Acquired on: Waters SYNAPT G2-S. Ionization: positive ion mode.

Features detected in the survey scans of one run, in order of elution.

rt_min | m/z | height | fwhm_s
7.91 | 168.047 | 2.5e2 | 29
7.91 | 252.108 | 1.9e2 | 8
7.91 | 286.310 | 1.8e2 | 7
7.93 | 363.372 | 2.7e2 | 9
7.93 | 613.175 | 2.7e2 | 5
7.93 | 430.158 | 2.3e2 | 19
7.93 | 241.275 | 2.2e2 | 9
7.93 | 346.309 | 1.9e2 | 28
7.93 | 386.123 | 1.8e2 | 13
7.93 | 422.472 | 1.7e2 | 11
7.95 | 516.537 | 3.6e2 | 14
7.95 | 359.122 | 3.6e2 | 27
7.95 | 230.139 | 3.0e2 | 29
7.95 | 557.220 | 2.6e2 | 17
7.95 | 210.111 | 2.3e2 | 16
7.95 | 488.316 | 2.1e2 | 9
7.95 | 392.245 | 2.0e2 | 12
7.95 | 472.450 | 2.0e2 | 12
7.96 | 138.054 | 3.6e2 | 19
7.96 | 150.112 | 3.5e2 | 14
7.96 | 281.089 | 2.9e2 | 14
7.96 | 374.338 | 2.2e2 | 14
7.96 | 418.241 | 2.0e2 | 30
7.96 | 815.321 | 1.8e2 | 6
7.98 | 836.244 | 4.0e2 | 12
7.98 | 299.147 | 3.4e2 | 21
7.98 | 294.171 | 2.3e2 | 32
7.98 | 725.334 | 2.1e2 | 17
7.98 | 265.115 | 2.0e2 | 14
7.98 | 538.160 | 1.8e2 | 9
8.00 | 487.157 | 3.2e2 | 21
8.00 | 799.251 | 3.0e2 | 11
8.00 | 186.073 | 2.5e2 | 9
8.00 | 152.056 | 2.2e2 | 16
8.00 | 209.152 | 1.8e2 | 30
8.02 | 382.075 | 4.7e2 | 5
8.02 | 659.228 | 3.3e2 | 18
8.02 | 402.095 | 3.0e2 | 29
8.03 | 269.300 | 2.6e2 | 20
8.03 | 209.175 | 2.3e2 | 9
8.03 | 308.184 | 1.9e2 | 9
8.03 | 312.362 | 1.8e2 | 26
8.05 | 724.335 | 3.8e2 | 33
8.05 | 530.525 | 2.7e2 | 14
8.05 | 503.102 | 1.8e2 | 11
8.05 | 196.877 | 1.8e2 | 83
8.07 | 129.139 | 3.8e2 | 19
8.07 | 837.231 | 3.7e2 | 9
8.07 | 638.300 | 3.0e2 | 11
8.07 | 389.394 | 2.9e2 | 17
8.07 | 366.407 | 2.3e2 | 24
8.07 | 502.495 | 2.2e2 | 14
8.07 | 309.164 | 2.2e2 | 10
8.07 | 613.171 | 2.2e2 | 14
8.07 | 730.293 | 1.8e2 | 18
8.10 | 800.246 | 3.1e2 | 27
8.10 | 255.132 | 2.6e2 | 15
8.11 | 688.193 | 4.8e2 | 19
8.11 | 570.593 | 2.1e2 | 27
8.11 | 368.421 | 1.7e2 | 7
8.13 | 536.161 | 3.5e2 | 7
8.13 | 478.249 | 2.3e2 | 10
8.15 | 729.294 | 3.7e2 | 7
8.15 | 801.245 | 2.3e2 | 13
8.15 | 280.097 | 1.7e2 | 18
8.16 | 401.119 | 5.2e2 | 5
8.16 | 275.106 | 3.6e2 | 12
8.16 | 385.145 | 3.4e2 | 28
8.16 | 745.268 | 3.1e2 | 6
8.16 | 706.326 | 1.7e2 | 19
8.20 | 780.147 | 2.6e2 | 43
8.23 | 831.300 | 3.2e2 | 19
8.25 | 285.335 | 3.4e2 | 6
8.25 | 779.154 | 2.7e2 | 9
8.25 | 837.239 | 2.4e2 | 13
8.27 | 294.175 | 2.1e2 | 8
8.28 | 534.251 | 2.2e2 | 37
8.30 | 612.182 | 4.8e2 | 5
8.30 | 348.328 | 2.7e2 | 12
8.32 | 487.151 | 2.5e2 | 17
8.32 | 227.111 | 2.2e2 | 19
8.32 | 199.180 | 1.8e2 | 18
8.34 | 242.284 | 2.8e2 | 6
8.34 | 474.462 | 2.7e2 | 15
8.34 | 530.519 | 1.7e2 | 11
8.36 | 285.332 | 4.6e2 | 13
8.36 | 335.337 | 2.5e2 | 10
8.36 | 240.230 | 2.4e2 | 15
8.36 | 705.129 | 2.3e2 | 13
8.36 | 139.121 | 2.1e2 | 10
8.38 | 643.252 | 1.8e2 | 20
8.40 | 170.080 | 2.5e2 | 16
8.42 | 356.068 | 2.3e2 | 26
8.43 | 366.407 | 2.5e2 | 21
8.43 | 275.102 | 2.1e2 | 12
8.43 | 472.446 | 2.1e2 | 18
8.43 | 130.085 | 1.7e2 | 36
8.47 | 424.200 | 2.6e2 | 12
8.52 | 133.062 | 3.9e2 | 4
8.52 | 557.216 | 1.9e2 | 17
